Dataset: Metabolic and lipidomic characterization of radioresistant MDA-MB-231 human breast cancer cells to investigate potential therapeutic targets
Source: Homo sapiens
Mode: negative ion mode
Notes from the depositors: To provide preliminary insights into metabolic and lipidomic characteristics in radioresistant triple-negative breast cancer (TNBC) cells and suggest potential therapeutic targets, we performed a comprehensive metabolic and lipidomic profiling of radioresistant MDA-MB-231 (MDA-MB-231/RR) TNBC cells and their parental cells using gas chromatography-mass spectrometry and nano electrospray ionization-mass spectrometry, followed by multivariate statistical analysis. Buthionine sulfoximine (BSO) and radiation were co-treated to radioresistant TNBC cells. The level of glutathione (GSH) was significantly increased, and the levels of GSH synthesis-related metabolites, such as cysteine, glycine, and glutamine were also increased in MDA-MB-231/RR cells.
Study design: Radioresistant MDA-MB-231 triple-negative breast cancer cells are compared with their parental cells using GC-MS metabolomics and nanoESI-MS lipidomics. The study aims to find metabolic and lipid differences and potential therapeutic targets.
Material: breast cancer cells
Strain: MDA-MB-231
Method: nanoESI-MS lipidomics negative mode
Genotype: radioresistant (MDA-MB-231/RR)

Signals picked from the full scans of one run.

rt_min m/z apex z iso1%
0.02 615.7 6.4e3 - -
0.02 606.7 6.0e3 - -
0.02 606.2 3.3e3 - -
0.02 590.6 3.2e3 - -
0.03 789.6 5.1e3 - -
0.03 577.2 4.2e3 - -
0.03 836.7 3.1e3 - -
0.03 1089.3 3.0e3 - -
0.03 592.4 5.1e3 - -
0.03 750.5 3.7e3 - -
0.03 1042.3 3.0e3 1 92
0.03 1066.7 3.7e3 1 82
0.03 508.4 2.8e3 - -
0.03 560.4 5.0e3 - -
0.04 589.9 4.0e3 - -
0.04 626.1 3.2e3 - -
0.04 789.0 7.1e3 - -
0.04 539.7 3.0e3 - -
0.04 568.5 3.9e3 - -
0.04 864.7 3.6e3 - -
0.04 774.6 2.9e3 - -
0.04 566.4 6.7e3 - -
0.04 818.4 5.3e3 1 63
0.04 534.0 3.2e3 - -
0.05 593.6 6.5e3 - -
0.05 790.6 4.8e3 - -
0.05 615.2 3.6e3 - -
0.05 597.6 3.1e3 - -
0.05 558.4 5.2e3 - -
0.05 613.8 4.5e3 - -
0.05 550.5 3.3e3 - -
0.05 1041.5 3.0e3 - -
0.05 551.3 2.9e3 - -
0.05 582.9 6.5e3 - -
0.05 784.2 3.9e3 - -
0.05 511.0 3.9e3 - -
0.06 578.3 6.7e3 - -
0.06 806.7 4.9e3 - -
0.06 600.3 3.5e3 - -
0.06 578.9 3.4e3 - -
0.06 635.0 3.1e3 - -
0.06 718.9 3.6e3 - -
0.06 1065.8 2.9e3 - -
0.06 611.5 4.7e3 - -
0.06 606.0 3.4e3 - -
0.06 548.9 3.3e3 - -
0.06 835.8 3.4e3 - -
0.07 761.5 6.0e3 - -
0.07 595.4 5.0e3 - -
0.07 589.1 4.6e3 - -
0.07 805.5 3.8e3 - -
0.07 886.5 4.8e3 - -
0.07 534.5 4.1e3 - -
0.07 810.6 3.8e3 - -
0.07 1065.4 3.5e3 - -
0.07 844.3 2.9e3 - -
0.07 608.0 6.7e3 - -
0.07 747.7 6.4e3 - -
0.07 590.2 4.6e3 - -
0.07 775.7 3.5e3 - -
0.07 833.6 3.2e3 - -
0.07 748.5 5.8e3 - -
0.08 599.4 2.9e3 - -
0.08 863.8 3.9e3 - -
0.08 1065.4 3.7e3 - -
0.08 1065.7 3.2e3 - -
0.08 598.0 4.0e3 - -
0.08 810.5 3.7e3 - -
0.08 609.3 4.9e3 - -
0.08 550.4 3.9e3 - -
0.09 588.0 5.6e3 - -
0.09 592.0 5.2e3 - -
0.09 567.8 4.9e3 - -
0.09 576.0 4.5e3 - -
0.09 863.6 4.2e3 - -
0.09 510.9 3.9e3 1 53
0.09 593.6 3.8e3 - -
0.09 593.3 3.7e3 - -
0.09 552.4 3.3e3 - -
0.09 552.6 2.9e3 - -
0.09 577.6 4.6e3 - -
0.09 719.5 4.1e3 - -
0.09 579.7 4.0e3 - -
0.09 596.4 5.8e3 - -
0.09 766.5 2.9e3 1 66
0.09 1086.9 2.8e3 - -
0.09 599.8 5.7e3 - -
0.09 628.1 3.2e3 - -
0.09 510.1 2.8e3 - -
0.09 831.1 2.8e3 - -
0.09 558.7 6.1e3 - -
0.09 630.9 4.3e3 - -
0.09 639.6 3.5e3 - -
0.09 1039.7 3.3e3 - -
0.09 748.1 3.1e3 - -
0.10 567.1 5.5e3 - -
0.10 632.5 3.5e3 - -
0.10 1062.4 3.1e3 - -
0.10 718.5 6.2e3 - -
0.10 591.2 3.9e3 - -
0.10 510.0 2.9e3 - -
0.10 596.2 7.0e3 - -
0.10 607.0 6.2e3 - -
0.10 606.4 4.9e3 - -
0.10 757.4 3.2e3 - -
0.10 612.7 4.8e3 - -
0.10 745.6 2.8e3 - -
0.10 534.3 4.1e3 - -
0.10 749.6 4.0e3 - -
0.10 757.7 3.5e3 - -
0.10 593.0 3.4e3 - -
0.10 589.7 3.1e3 - -
0.11 886.6 5.4e3 - -
0.11 539.3 4.6e3 - -
0.11 617.0 4.5e3 - -
0.11 559.8 4.0e3 - -
0.11 600.1 3.7e3 - -
0.11 575.6 3.0e3 - -
0.11 1056.7 2.8e3 - -
0.11 595.2 5.0e3 - -
0.11 833.6 3.8e3 - -
0.11 590.0 5.0e3 - -
0.11 1067.3 4.1e3 - -
0.11 609.0 7.0e3 - -
0.11 616.2 6.6e3 - -
0.11 582.3 5.5e3 - -
0.11 592.1 5.2e3 - -
0.11 598.1 3.6e3 - -
0.11 539.7 3.6e3 - -
0.11 750.6 3.2e3 - -
0.11 861.5 3.0e3 - -
0.12 789.1 6.0e3 - -
0.12 577.7 5.2e3 - -
0.12 719.7 4.4e3 - -
0.12 510.7 3.1e3 - -
0.12 1041.1 3.0e3 - -
0.12 818.5 5.0e3 - -
0.12 641.1 3.0e3 - -
0.12 1058.0 2.8e3 1 97
0.12 568.1 5.3e3 - -
0.12 832.3 3.1e3 - -
0.12 533.3 2.9e3 - -
0.12 582.1 5.5e3 - -
0.12 607.3 5.1e3 - -
0.12 632.2 4.9e3 - -
0.12 819.4 4.6e3 - -
0.12 759.1 3.7e3 - -
0.12 642.1 3.5e3 - -
0.12 611.6 5.3e3 - -
0.12 537.7 4.1e3 - -
0.12 579.5 3.5e3 - -
0.12 766.7 3.5e3 - -
0.12 626.1 3.4e3 - -
0.13 606.6 6.4e3 - -
0.13 612.5 4.8e3 - -
0.13 757.7 3.7e3 - -
0.13 886.9 2.9e3 - -
0.13 596.4 6.0e3 - -
0.13 818.4 5.7e3 - -
0.13 509.1 4.5e3 - -
0.13 508.7 2.9e3 - -
0.13 583.2 6.3e3 - -
0.13 565.7 6.0e3 - -
0.13 567.3 4.3e3 - -
0.13 587.6 4.0e3 - -
0.13 774.5 3.2e3 - -
0.13 590.7 3.0e3 - -
0.13 508.8 4.3e3 - -
0.13 1042.4 2.9e3 - -
0.13 604.8 2.9e3 - -
0.13 552.0 3.6e3 - -
0.14 612.2 6.8e3 - -
0.14 808.7 4.2e3 - -
0.14 600.4 3.6e3 - -
0.14 844.4 3.1e3 - -
0.14 615.9 7.0e3 - -
0.14 536.1 6.8e3 - -
0.14 576.0 4.6e3 - -
0.14 591.0 3.9e3 - -
0.14 579.4 3.4e3 - -
0.14 614.4 3.2e3 - -
0.14 566.3 6.7e3 - -
0.14 607.9 6.6e3 - -
0.14 836.4 3.3e3 - -
0.14 1066.2 3.0e3 - -
0.14 1040.8 3.0e3 - -
0.14 578.0 6.3e3 - -
0.14 718.9 4.7e3 - -
0.14 806.3 4.4e3 - -
0.14 834.3 3.9e3 - -
0.14 775.5 3.6e3 - -
0.15 588.1 4.7e3 - -
0.15 615.2 3.9e3 - -
0.15 599.9 3.9e3 - -
0.15 818.7 3.9e3 - -
0.15 580.5 3.5e3 - -
0.15 615.3 4.4e3 - -
0.15 612.8 4.0e3 - -
0.15 1040.4 3.6e3 - -
0.15 888.7 2.9e3 - -
